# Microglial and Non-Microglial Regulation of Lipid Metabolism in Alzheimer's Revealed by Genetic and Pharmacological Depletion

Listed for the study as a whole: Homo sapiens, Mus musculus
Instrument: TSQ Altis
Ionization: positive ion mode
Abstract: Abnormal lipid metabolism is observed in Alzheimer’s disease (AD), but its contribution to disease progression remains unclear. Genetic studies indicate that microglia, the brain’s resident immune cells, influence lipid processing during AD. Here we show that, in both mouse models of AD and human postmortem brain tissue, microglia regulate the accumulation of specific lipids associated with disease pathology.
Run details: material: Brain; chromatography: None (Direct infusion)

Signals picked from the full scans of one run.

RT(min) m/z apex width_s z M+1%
0.60 745.6 6.9e5 3 - -
0.60 699.4 5.6e5 281 - -
0.60 541.0 5.5e5 6 - -
0.60 596.0 5.4e5 9 - -
0.60 531.2 4.7e5 25 - -
0.60 546.2 4.2e5 17 - -
0.60 825.9 4.1e5 5 - -
0.60 653.7 4.1e5 5 - -
0.60 543.2 4.1e5 27 - -
0.60 504.2 3.9e5 21 - -
0.60 516.5 3.6e5 6 - -
0.60 690.9 3.6e5 22 - -
0.61 549.2 1.1e6 27 - -
0.61 746.5 8.5e5 6 - -
0.61 512.2 6.1e5 13 - -
0.61 551.3 6.0e5 23 - -
0.61 598.9 5.6e5 9 - -
0.61 591.3 5.1e5 24 - -
0.61 633.1 4.4e5 17 - -
0.61 560.1 3.8e5 13 - -
0.61 842.9 3.7e5 5 - -
0.61 578.4 3.7e5 15 - -
0.61 619.3 3.6e5 25 - -
0.61 644.6 3.5e5 17 - -
0.61 517.9 3.4e5 4 - -
0.61 558.2 3.4e5 8 - -
0.61 909.6 3.1e5 26 - -
0.62 553.3 1.1e6 31 1 57
0.62 593.3 1.1e6 31 1 52
0.62 569.4 9.5e5 26 - -
0.62 570.4 7.8e5 10 - -
0.62 501.0 6.1e5 5 - -
0.62 566.4 5.0e5 11 - -
0.62 508.1 4.9e5 26 - -
0.62 503.2 4.8e5 25 - -
0.62 539.2 4.6e5 10 - -
0.62 519.0 4.3e5 6 - -
0.62 605.2 4.3e5 6 - -
0.62 521.3 4.1e5 11 - -
0.62 623.6 3.7e5 8 - -
0.62 887.5 3.7e5 23 - -
0.62 649.4 3.6e5 6 - -
0.62 543.6 3.6e5 15 - -
0.62 931.7 3.1e5 35 - -
0.63 754.6 7.3e5 9 - -
0.63 597.8 5.0e5 4 - -
0.63 625.2 4.5e5 18 - -
0.63 704.5 4.3e5 9 - -
0.63 607.8 4.0e5 11 - -
0.63 522.3 3.9e5 33 - -
0.63 855.5 3.7e5 275 - -
0.63 630.4 3.3e5 27 - -
0.63 727.2 3.2e5 5 - -
0.63 632.0 3.2e5 3 - -
0.64 509.2 1.8e6 17 1 36
0.64 505.2 1.6e6 15 - -
0.64 506.2 1.0e6 8 - -
0.64 525.2 7.4e5 31 - -
0.64 637.3 6.9e5 9 - -
0.64 511.1 6.4e5 10 - -
0.64 513.3 4.7e5 6 - -
0.64 710.4 4.4e5 267 - -
0.64 540.3 4.4e5 34 - -
0.64 650.3 3.9e5 21 - -
0.64 667.4 3.8e5 13 - -
0.64 617.0 3.8e5 6 - -
0.64 624.3 3.6e5 20 - -
0.64 582.1 3.5e5 11 - -
0.64 720.0 3.5e5 7 - -
0.64 652.3 7.8e5 5 1 53
0.64 529.3 7.4e5 39 - -
0.64 562.0 6.8e5 5 - -
0.64 528.2 5.3e5 12 - -
0.64 536.3 4.9e5 27 - -
0.64 862.5 4.1e5 19 - -
0.64 625.8 4.1e5 6 - -
0.64 576.1 3.8e5 4 - -
0.64 640.1 3.8e5 9 - -
0.64 714.5 3.5e5 12 - -
0.64 578.0 3.4e5 11 - -
0.64 989.5 3.4e5 20 - -
0.64 612.1 3.3e5 11 - -
0.64 619.5 3.3e5 7 - -
0.64 603.7 3.2e5 13 - -
0.64 991.7 3.0e5 16 - -
0.65 567.3 1.2e6 28 - -
0.65 778.4 5.8e5 11 - -
0.65 661.6 5.5e5 4 - -
0.65 654.4 4.9e5 28 - -
0.65 524.1 4.2e5 29 - -
0.65 879.5 4.1e5 8 - -
0.65 589.6 4.0e5 4 - -
0.65 882.5 3.8e5 273 1 81
0.65 833.1 3.6e5 5 - -
0.65 648.1 3.6e5 9 - -
0.65 713.3 3.5e5 22 - -
0.65 827.8 3.2e5 6 - -
0.65 916.2 3.1e5 9 - -
0.65 952.4 3.1e5 21 - -
0.66 589.4 8.0e5 13 - -
0.66 568.4 7.6e5 28 - -
0.66 895.4 5.4e5 9 - -
0.66 514.2 5.0e5 9 - -
0.66 811.0 4.5e5 3 1 64
0.66 893.6 4.5e5 10 - -
0.66 611.4 3.9e5 3 - -
0.66 899.4 3.8e5 21 - -
0.66 748.9 3.8e5 8 - -
0.66 652.6 3.8e5 9 - -
0.66 660.8 3.8e5 22 - -
0.66 609.9 3.8e5 8 - -
0.66 551.9 3.7e5 9 - -
0.66 524.4 3.7e5 4 - -
0.66 698.7 3.6e5 4 - -
0.67 554.8 6.0e5 9 - -
0.67 752.6 5.4e5 8 - -
0.67 674.1 4.3e5 5 - -
0.67 613.8 4.1e5 6 - -
0.67 520.9 4.0e5 22 - -
0.67 928.7 3.7e5 32 - -
0.67 689.2 3.6e5 7 - -
0.67 578.7 3.3e5 6 - -
0.67 674.9 3.1e5 9 - -
0.68 823.4 6.1e5 20 - -
0.68 541.1 3.7e5 20 - -
0.69 698.3 4.8e5 6 - -
0.69 555.2 4.7e5 10 - -
0.69 829.4 4.6e5 271 - -
0.69 702.5 4.5e5 6 - -
0.69 882.0 4.2e5 13 - -
0.69 585.2 3.7e5 13 - -
0.69 941.6 3.3e5 270 1 80
0.69 667.3 3.2e5 4 - -
0.69 649.8 3.2e5 3 - -
0.69 611.6 3.1e5 8 - -
0.69 664.1 3.1e5 11 - -
0.69 517.2 7.6e5 3 - -
0.69 597.9 5.8e5 8 - -
0.69 780.2 5.6e5 5 - -
0.69 575.2 5.3e5 17 - -
0.69 552.3 5.0e5 17 - -
0.69 518.2 4.7e5 4 - -
0.69 749.7 4.2e5 12 - -
0.69 638.3 4.0e5 28 - -
0.69 996.6 3.8e5 4 - -
0.69 673.0 3.6e5 20 - -
0.69 983.2 3.6e5 2 - -
0.69 998.6 3.1e5 269 - -
0.70 613.4 6.1e5 22 - -
0.70 647.2 5.6e5 16 - -
0.70 646.3 5.4e5 13 - -
0.70 645.0 5.3e5 3 - -
0.70 631.1 4.9e5 3 - -
0.70 583.4 4.9e5 8 - -
0.70 557.2 4.0e5 8 - -
0.70 744.3 3.7e5 13 - -
0.70 500.3 3.6e5 21 - -
0.70 728.4 3.6e5 19 - -
0.70 610.3 3.5e5 16 - -
0.70 644.0 3.5e5 19 - -
0.70 922.5 3.5e5 322 - -
0.71 710.1 7.9e5 3 - -
0.71 892.5 6.3e5 16 - -
0.71 890.5 5.3e5 11 - -
0.71 732.0 4.0e5 6 - -
0.71 599.7 4.0e5 8 - -
0.71 894.6 3.8e5 18 - -
0.71 634.4 3.5e5 274 - -
0.71 688.9 3.4e5 9 - -
0.71 572.5 3.4e5 4 - -
0.71 898.9 3.3e5 5 - -
0.71 675.8 3.2e5 10 - -
0.71 897.1 3.0e5 8 - -
0.72 594.4 6.7e5 17 - -
0.72 870.6 5.0e5 6 - -
0.72 538.7 4.6e5 7 - -
0.72 719.6 4.3e5 18 1 71
0.72 751.7 4.1e5 4 - -
0.72 608.3 4.1e5 275 - -
0.72 542.7 3.8e5 6 - -
0.72 627.5 3.7e5 4 - -
0.72 781.0 3.6e5 7 - -
0.72 869.3 3.4e5 19 - -
0.73 535.3 7.0e5 30 - -
0.73 723.9 5.2e5 7 - -
0.73 621.0 4.6e5 12 - -
0.73 635.3 4.2e5 265 - -
0.73 982.5 3.7e5 13 - -
0.73 703.6 3.5e5 269 - -
0.73 727.1 3.3e5 4 - -
0.73 825.7 3.1e5 3 - -
0.74 745.3 4.6e5 6 - -
0.74 590.1 4.3e5 5 - -
0.74 640.9 4.0e5 15 - -
0.74 511.6 3.9e5 6 - -
0.74 651.7 3.6e5 4 - -
0.74 584.2 3.5e5 16 - -
0.74 885.5 3.4e5 259 - -
0.74 586.3 3.1e5 22 - -
0.74 630.3 5.3e5 17 - -
